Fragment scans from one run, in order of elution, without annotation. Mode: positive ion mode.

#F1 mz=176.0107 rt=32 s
- m=72.9870;h=4
- m=77.0000;h=14
- m=77.9931;h=7
- m=85.9014;h=4
- m=86.0046;h=34
- m=86.9956;h=9
- m=95.0097;h=100
- m=96.0041;h=7
- m=99.0026;h=8
- m=100.9867;h=6
- m=102.9541;h=3
- m=104.0147;h=31
- m=105.0176;h=10
- m=106.0026;h=4
- m=107.0022;h=9
- m=108.9957;h=4
- m=116.0077;h=46
- m=125.0127;h=27

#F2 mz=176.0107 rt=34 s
- m=72.9903;h=9
- m=76.8822;h=6
- m=76.9998;h=28
- m=78.9944;h=3
- m=81.9967;h=4
- m=86.0051;h=19
- m=86.9973;h=16
- m=95.0097;h=100
- m=95.9983;h=11
- m=97.9874;h=4
- m=99.0426;h=2
- m=102.9531;h=4
- m=104.0149;h=34
- m=107.0002;h=3
- m=107.9964;h=4
- m=108.0459;h=5
- m=116.0060;h=40
- m=118.0017;h=4
- m=118.9483;h=2
- m=120.0044;h=4
- m=126.0069;h=3
- m=146.0062;h=10

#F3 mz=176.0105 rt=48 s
- m=74.9815;h=5
- m=76.9971;h=4
- m=79.0267;h=3
- m=79.9772;h=4
- m=86.0031;h=35
- m=86.9902;h=5
- m=95.0090;h=100
- m=96.0088;h=4
- m=99.0164;h=5
- m=104.0154;h=17
- m=107.0020;h=4
- m=108.0127;h=4
- m=108.9965;h=3
- m=116.0069;h=29
- m=118.0001;h=5
- m=118.9453;h=3
- m=118.9958;h=3
- m=123.0113;h=4
- m=134.0183;h=4

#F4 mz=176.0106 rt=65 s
- m=76.9990;h=22
- m=86.0036;h=66
- m=86.9949;h=27
- m=95.0088;h=100
- m=96.0899;h=5
- m=97.9929;h=8
- m=100.9751;h=10
- m=104.0138;h=59
- m=107.0035;h=29
- m=107.9913;h=7
- m=111.0760;h=3
- m=116.0066;h=49
- m=118.9930;h=10
- m=125.0153;h=6
- m=140.9567;h=4
- m=146.0098;h=7

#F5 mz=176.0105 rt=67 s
- m=77.0015;h=14
- m=86.0058;h=62
- m=86.9999;h=25
- m=87.9305;h=12
- m=95.0108;h=100
- m=96.0015;h=19
- m=96.8625;h=8
- m=97.0047;h=15
- m=97.9958;h=17
- m=99.0068;h=17
- m=102.9538;h=5
- m=104.0165;h=45
- m=105.0095;h=11
- m=108.0141;h=11
- m=110.9934;h=16
- m=116.0069;h=69
- m=123.9432;h=6
- m=125.0133;h=28
- m=138.0148;h=13
- m=146.0083;h=30

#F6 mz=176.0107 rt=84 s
- m=76.9977;h=3
- m=77.9856;h=7
- m=86.0044;h=28
- m=87.0016;h=8
- m=90.9828;h=4
- m=91.0839;h=5
- m=95.0097;h=100
- m=104.0127;h=28
- m=107.9899;h=6
- m=116.0065;h=59
- m=117.9996;h=4
- m=125.0120;h=29
- m=140.9205;h=4
- m=146.0070;h=21

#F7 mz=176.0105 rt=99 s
- m=74.9719;h=4
- m=77.0003;h=10
- m=78.8763;h=5
- m=85.9653;h=6
- m=86.0045;h=55
- m=86.9946;h=13
- m=87.0470;h=4
- m=87.0726;h=3
- m=87.1033;h=3
- m=88.0019;h=11
- m=95.0099;h=100
- m=95.9969;h=11
- m=99.0080;h=4
- m=104.0153;h=35
- m=108.9956;h=5
- m=116.0071;h=45
- m=118.0023;h=4
- m=125.0132;h=17
- m=137.0049;h=7
- m=146.0076;h=4

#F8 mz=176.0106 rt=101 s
- m=69.9911;h=6
- m=76.9999;h=8
- m=77.9894;h=10
- m=86.0048;h=77
- m=86.9964;h=25
- m=87.9290;h=4
- m=95.0099;h=100
- m=95.9994;h=24
- m=96.0107;h=24
- m=97.0059;h=6
- m=104.0159;h=36
- m=106.9990;h=5
- m=116.0055;h=61
- m=117.0054;h=6
- m=118.9388;h=3
- m=125.0119;h=15
- m=137.0036;h=5
- m=146.0065;h=15

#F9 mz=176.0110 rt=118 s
- m=77.0024;h=5
- m=77.9872;h=6
- m=79.0217;h=3
- m=86.0046;h=75
- m=86.0283;h=4
- m=86.9937;h=19
- m=95.0095;h=100
- m=96.0011;h=14
- m=97.0042;h=8
- m=102.9519;h=6
- m=104.0159;h=44
- m=107.0000;h=8
- m=107.9898;h=4
- m=116.0048;h=46
- m=125.0101;h=25
- m=132.0135;h=3
- m=138.0040;h=5
- m=146.0087;h=21

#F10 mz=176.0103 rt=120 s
- m=76.9969;h=10
- m=86.0043;h=58
- m=86.9931;h=17
- m=95.0098;h=100
- m=96.0086;h=7
- m=104.0158;h=49
- m=106.9992;h=3
- m=108.0142;h=4
- m=109.9844;h=4
- m=116.0054;h=25
- m=116.9863;h=4
- m=123.9463;h=5
- m=125.0106;h=8
- m=126.0126;h=3
- m=146.0102;h=11
- m=156.0187;h=3

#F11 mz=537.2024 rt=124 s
- m=79.0219;h=100
- m=80.0247;h=5
- m=85.0291;h=14
- m=97.0292;h=4
- m=107.0474;h=4
- m=109.0295;h=3
- m=127.0401;h=7
- m=137.0607;h=4
- m=145.0506;h=17
- m=163.0620;h=7
- m=171.0837;h=2
- m=213.0938;h=5

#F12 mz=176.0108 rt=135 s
- m=76.9994;h=5
- m=77.9912;h=4
- m=86.0044;h=30
- m=86.0497;h=3
- m=86.9963;h=11
- m=88.9968;h=3
- m=94.9725;h=3
- m=95.0095;h=100
- m=96.0014;h=4
- m=104.0157;h=23
- m=107.0081;h=3
- m=109.0287;h=3
- m=116.0060;h=9
- m=116.9996;h=6
- m=117.0577;h=3
- m=125.0099;h=12
- m=146.0083;h=11

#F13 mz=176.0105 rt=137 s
- m=74.0165;h=5
- m=75.0000;h=4
- m=77.0016;h=14
- m=85.0356;h=6
- m=86.0037;h=51
- m=86.9929;h=11
- m=87.0544;h=3
- m=88.9029;h=3
- m=95.0099;h=100
- m=95.9978;h=9
- m=96.0310;h=3
- m=102.9547;h=3
- m=104.0136;h=21
- m=105.0101;h=4
- m=106.9996;h=11
- m=107.9912;h=3
- m=109.9902;h=3
- m=116.0063;h=35
- m=125.0108;h=13
- m=146.0098;h=7

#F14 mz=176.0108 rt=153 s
- m=69.9820;h=2
- m=76.9984;h=15
- m=86.0038;h=11
- m=86.9958;h=21
- m=87.9260;h=2
- m=95.0104;h=100
- m=96.0043;h=12
- m=100.0173;h=3
- m=102.9521;h=2
- m=104.0140;h=29
- m=107.0014;h=8
- m=108.9973;h=2
- m=109.9922;h=2
- m=116.0070;h=17
- m=118.0023;h=3
- m=118.9948;h=4
- m=125.0114;h=2
- m=137.0047;h=5
- m=146.0066;h=8
- m=152.9899;h=2

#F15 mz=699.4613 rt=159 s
- m=95.0830;h=9
- m=96.0451;h=13
- m=110.0617;h=22
- m=121.1018;h=41
- m=122.0653;h=9
- m=124.0724;h=12
- m=135.0818;h=16
- m=135.1209;h=8
- m=138.0921;h=30
- m=152.1077;h=18
- m=159.1169;h=19
- m=164.1093;h=10
- m=166.1267;h=26
- m=173.1347;h=12
- m=190.1250;h=20
- m=201.1660;h=9
- m=230.1574;h=7
- m=270.1875;h=14
- m=284.2019;h=38
- m=286.2193;h=43
- m=296.2028;h=26
- m=302.2162;h=81
- m=314.2145;h=41
- m=315.2124;h=11
- m=320.2241;h=10
- m=332.2245;h=100
- m=333.2353;h=17
- m=351.1840;h=7

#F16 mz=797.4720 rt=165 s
- m=119.0875;h=31
- m=121.1032;h=24
- m=145.1003;h=18
- m=149.0967;h=42
- m=151.0737;h=22
- m=159.1186;h=25
- m=173.1302;h=20
- m=225.1642;h=18
- m=285.1859;h=16
- m=289.1804;h=18
- m=303.1960;h=17
- m=313.1767;h=36
- m=315.2009;h=22
- m=321.2061;h=28
- m=327.1969;h=19
- m=331.1863;h=38
- m=333.2082;h=36
- m=334.2083;h=23
- m=335.2231;h=33
- m=345.2064;h=40
- m=349.2004;h=18
- m=351.2252;h=25
- m=363.2189;h=100
- m=368.2462;h=48
- m=381.2296;h=40
- m=398.1934;h=50
- m=399.1498;h=23
- m=399.2468;h=18

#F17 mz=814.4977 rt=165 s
- m=105.0694;h=20
- m=119.0875;h=16
- m=121.0679;h=22
- m=121.1043;h=25
- m=159.1181;h=19
- m=165.1307;h=16
- m=187.0956;h=23
- m=213.1708;h=17
- m=227.1814;h=36
- m=245.1531;h=23
- m=247.1660;h=23
- m=255.1774;h=17
- m=267.1794;h=38
- m=285.1856;h=26
- m=299.1959;h=18
- m=303.2040;h=16
- m=313.1760;h=33
- m=335.1984;h=19
- m=343.1544;h=16
- m=345.2049;h=37
- m=363.2163;h=100
- m=364.2252;h=31
- m=381.2282;h=83
- m=387.1982;h=18
- m=399.2482;h=17
- m=416.2664;h=72
- m=417.2696;h=37
- m=451.1692;h=16

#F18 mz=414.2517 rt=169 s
- m=95.0486;h=19
- m=95.0860;h=28
- m=107.0868;h=16
- m=119.9626;h=17
- m=125.0959;h=30
- m=135.0784;h=27
- m=137.0605;h=55
- m=152.0855;h=25
- m=153.0922;h=48
- m=167.1131;h=17
- m=177.0899;h=33
- m=179.1137;h=16
- m=181.0879;h=37
- m=195.1012;h=15
- m=201.1298;h=19
- m=207.1022;h=22
- m=207.1373;h=17
- m=223.0984;h=58
- m=223.1363;h=20
- m=224.1036;h=19
- m=235.1381;h=26
- m=283.1716;h=27
- m=301.1804;h=23
- m=319.1944;h=100
- m=321.1772;h=40
- m=329.1805;h=26
- m=347.1873;h=55
- m=365.1972;h=20

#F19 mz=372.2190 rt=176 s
- m=108.0566;h=13
- m=119.0850;h=17
- m=128.0628;h=13
- m=135.0434;h=23
- m=136.0515;h=13
- m=137.0587;h=20
- m=145.0639;h=23
- m=146.0922;h=17
- m=147.0824;h=37
- m=151.0759;h=100
- m=152.0800;h=60
- m=158.0736;h=20
- m=160.1105;h=13
- m=162.0910;h=21
- m=164.1064;h=14
- m=167.0711;h=14
- m=173.0588;h=26
- m=173.0971;h=15
- m=188.0834;h=42
- m=188.1027;h=34
- m=189.0869;h=31
- m=189.1129;h=20
- m=203.1072;h=38
- m=204.1152;h=29
- m=206.1212;h=47
- m=215.1034;h=17
- m=252.0792;h=15
- m=354.1980;h=33

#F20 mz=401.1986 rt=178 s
- m=136.0531;h=34
- m=145.1021;h=21
- m=146.0721;h=22
- m=151.0765;h=100
- m=154.0648;h=35
- m=158.0283;h=21
- m=159.0834;h=40
- m=165.0582;h=27
- m=171.0836;h=33
- m=172.0879;h=23
- m=181.0893;h=64
- m=187.0798;h=31
- m=188.0851;h=63
- m=189.0923;h=21
- m=193.0901;h=26
- m=195.1051;h=23
- m=202.1008;h=27
- m=203.1112;h=78
- m=218.0952;h=56
- m=233.1212;h=47
- m=245.1217;h=24
- m=279.1003;h=22
- m=305.1221;h=37
- m=311.1267;h=36
- m=341.1456;h=34
- m=352.1575;h=25
- m=369.1704;h=32
- m=383.1955;h=27

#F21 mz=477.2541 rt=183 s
- m=79.0210;h=100
- m=101.0259;h=12
- m=107.0895;h=19
- m=121.1044;h=20
- m=131.0859;h=10
- m=141.0576;h=20
- m=144.0917;h=13
- m=145.0476;h=18
- m=145.1030;h=45
- m=147.0797;h=14
- m=155.0824;h=19
- m=187.0950;h=14
- m=187.1534;h=17
- m=203.1818;h=17
- m=215.1068;h=21
- m=225.1662;h=23
- m=241.1593;h=14
- m=267.1469;h=12
- m=271.1656;h=23
- m=283.1747;h=13
- m=299.1700;h=11
- m=313.1822;h=13
- m=325.1562;h=12
- m=335.2216;h=37
- m=345.2090;h=18
- m=363.2191;h=19
- m=383.1601;h=11
- m=436.2614;h=11

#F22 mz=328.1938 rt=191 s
- m=91.0573;h=4
- m=92.0525;h=4
- m=93.0716;h=4
- m=105.0474;h=3
- m=116.0583;h=3
- m=117.0711;h=14
- m=118.0660;h=12
- m=119.0449;h=3
- m=119.0738;h=12
- m=120.0721;h=3
- m=132.0835;h=3
- m=134.0961;h=33
- m=135.0979;h=4
- m=144.0818;h=7
- m=146.0705;h=8
- m=147.0693;h=29
- m=148.0732;h=19
- m=155.0579;h=3
- m=159.0845;h=4
- m=162.0914;h=100
- m=163.0976;h=25
- m=166.0825;h=3
- m=173.1374;h=3
- m=186.1017;h=3
- m=239.1101;h=3
- m=292.1714;h=3
- m=310.1813;h=3
- m=328.1944;h=7

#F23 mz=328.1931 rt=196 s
- m=71.0150;h=8
- m=119.0717;h=28
- m=120.0750;h=8
- m=129.0693;h=10
- m=131.0853;h=10
- m=134.0959;h=40
- m=135.1086;h=11
- m=143.0784;h=17
- m=145.0628;h=12
- m=147.0764;h=25
- m=148.0737;h=5
- m=162.0913;h=100
- m=163.0949;h=9
- m=169.0691;h=8
- m=185.1412;h=12
- m=189.0772;h=12
- m=195.1221;h=8
- m=214.1328;h=8
- m=237.1290;h=8
- m=282.1404;h=9
- m=309.6662;h=8
- m=328.1967;h=8

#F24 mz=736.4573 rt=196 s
- m=106.0609;h=3
- m=133.1033;h=5
- m=134.0986;h=20
- m=135.0848;h=3
- m=147.0812;h=12
- m=148.0678;h=4
- m=149.0987;h=4
- m=161.0968;h=3
- m=162.0929;h=88
- m=163.0956;h=17
- m=165.0932;h=3
- m=171.1213;h=4
- m=184.1223;h=4
- m=214.1217;h=5
- m=216.1430;h=5
- m=229.0776;h=4
- m=257.1233;h=3
- m=282.1948;h=5
- m=283.0954;h=3
- m=310.1223;h=3
- m=310.1805;h=41
- m=311.1876;h=9
- m=328.1933;h=100
- m=329.1956;h=12
- m=330.2060;h=3
- m=360.2169;h=9
- m=560.6505;h=3
- m=651.2839;h=3

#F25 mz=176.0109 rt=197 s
- m=77.0016;h=7
- m=86.0058;h=38
- m=86.9965;h=12
- m=87.9716;h=5
- m=92.0880;h=4
- m=95.0098;h=100
- m=96.0095;h=5
- m=97.9955;h=5
- m=99.0072;h=4
- m=104.0144;h=32
- m=105.0142;h=2
- m=107.0010;h=4
- m=107.9929;h=3
- m=116.0054;h=29
- m=116.9982;h=4
- m=118.0010;h=5
- m=125.0145;h=13
- m=146.0063;h=14

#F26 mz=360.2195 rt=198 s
- m=91.0515;h=8
- m=93.0700;h=13
- m=94.0691;h=11
- m=108.0775;h=9
- m=110.0598;h=10
- m=117.0725;h=8
- m=118.0606;h=8
- m=120.0818;h=11
- m=134.0983;h=59
- m=144.0561;h=8
- m=144.0835;h=10
- m=145.1014;h=5
- m=146.0709;h=18
- m=147.0700;h=15
- m=148.0790;h=10
- m=151.1102;h=8
- m=159.1142;h=7
- m=161.1005;h=8
- m=162.0921;h=100
- m=163.0967;h=22
- m=165.0921;h=8
- m=176.1152;h=10
- m=191.1078;h=10
- m=201.1109;h=9
- m=214.1195;h=5
- m=230.1534;h=12
- m=275.1469;h=8
- m=310.1819;h=27

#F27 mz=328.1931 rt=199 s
- m=91.0562;h=6
- m=93.0701;h=4
- m=107.0854;h=2
- m=110.0620;h=2
- m=117.0697;h=9
- m=118.0667;h=6
- m=119.0757;h=6
- m=120.0810;h=4
- m=124.0778;h=2
- m=134.0971;h=30
- m=135.1002;h=3
- m=144.0810;h=5
- m=145.0877;h=3
- m=146.0728;h=3
- m=147.0694;h=33
- m=148.0764;h=13
- m=162.0925;h=100
- m=163.0984;h=9
- m=188.1056;h=2
- m=310.1789;h=10
- m=328.1976;h=2

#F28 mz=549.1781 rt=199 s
- m=125.0594;h=21
- m=137.0588;h=14
- m=138.0677;h=49
- m=149.1312;h=17
- m=151.0408;h=10
- m=153.0560;h=60
- m=181.0500;h=10
- m=187.0700;h=12
- m=189.0913;h=12
- m=215.0725;h=11
- m=228.0783;h=10
- m=230.0590;h=10
- m=243.0697;h=30
- m=244.0740;h=14
- m=245.0769;h=9
- m=247.0724;h=14
- m=258.0893;h=100
- m=259.0602;h=13
- m=259.0991;h=11
- m=260.1045;h=19
- m=289.0726;h=12
- m=351.1185;h=12
- m=365.1052;h=10
- m=383.1202;h=10
- m=396.1602;h=31
- m=411.1100;h=19
- m=531.1661;h=45
- m=549.1777;h=12

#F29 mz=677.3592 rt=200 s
- m=133.1075;h=3
- m=139.0757;h=3
- m=154.0616;h=3
- m=163.0460;h=2
- m=170.0571;h=3
- m=185.0487;h=3
- m=185.0828;h=15
- m=189.0607;h=2
- m=199.0392;h=3
- m=203.0815;h=3
- m=210.0893;h=5
- m=214.9839;h=3
- m=230.0905;h=3
- m=240.1683;h=4
- m=255.1045;h=2
- m=258.0920;h=4
- m=272.0962;h=3
- m=318.6798;h=3
- m=323.1233;h=3
- m=344.0616;h=2
- m=350.1741;h=100
- m=351.1764;h=22
- m=366.1384;h=3
- m=437.0444;h=2
- m=451.2549;h=3
- m=458.2089;h=3
- m=527.3220;h=2
- m=626.1609;h=3

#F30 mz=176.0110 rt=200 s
- m=70.0812;h=5
- m=74.0134;h=9
- m=86.0059;h=12
- m=86.9989;h=21
- m=94.9809;h=12
- m=95.0102;h=100
- m=95.9998;h=9
- m=104.0161;h=65
- m=107.0045;h=20
- m=107.0469;h=4
- m=108.0110;h=7
- m=116.0069;h=55
- m=117.0067;h=7
- m=118.9482;h=8
- m=118.9914;h=8
- m=120.9622;h=7
- m=124.9912;h=8
- m=125.0111;h=19
- m=146.0072;h=35

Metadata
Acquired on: Maxis II HD Bruker q-TOF
Study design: A spectral library of natural product standards from the NIH NGC collection, analysed by untargeted LC-MS/MS in positive ionization mode. Each run is a pooled well of pure compounds from a 96-well plate, so there are no experimental groups to compare.
Material: 4-[(E)-3-(3,4-dihydroxyphenyl)prop-2-enoyl]oxy-2,3-dihydroxy-2-methylbutanoic acid
Run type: standard
Project: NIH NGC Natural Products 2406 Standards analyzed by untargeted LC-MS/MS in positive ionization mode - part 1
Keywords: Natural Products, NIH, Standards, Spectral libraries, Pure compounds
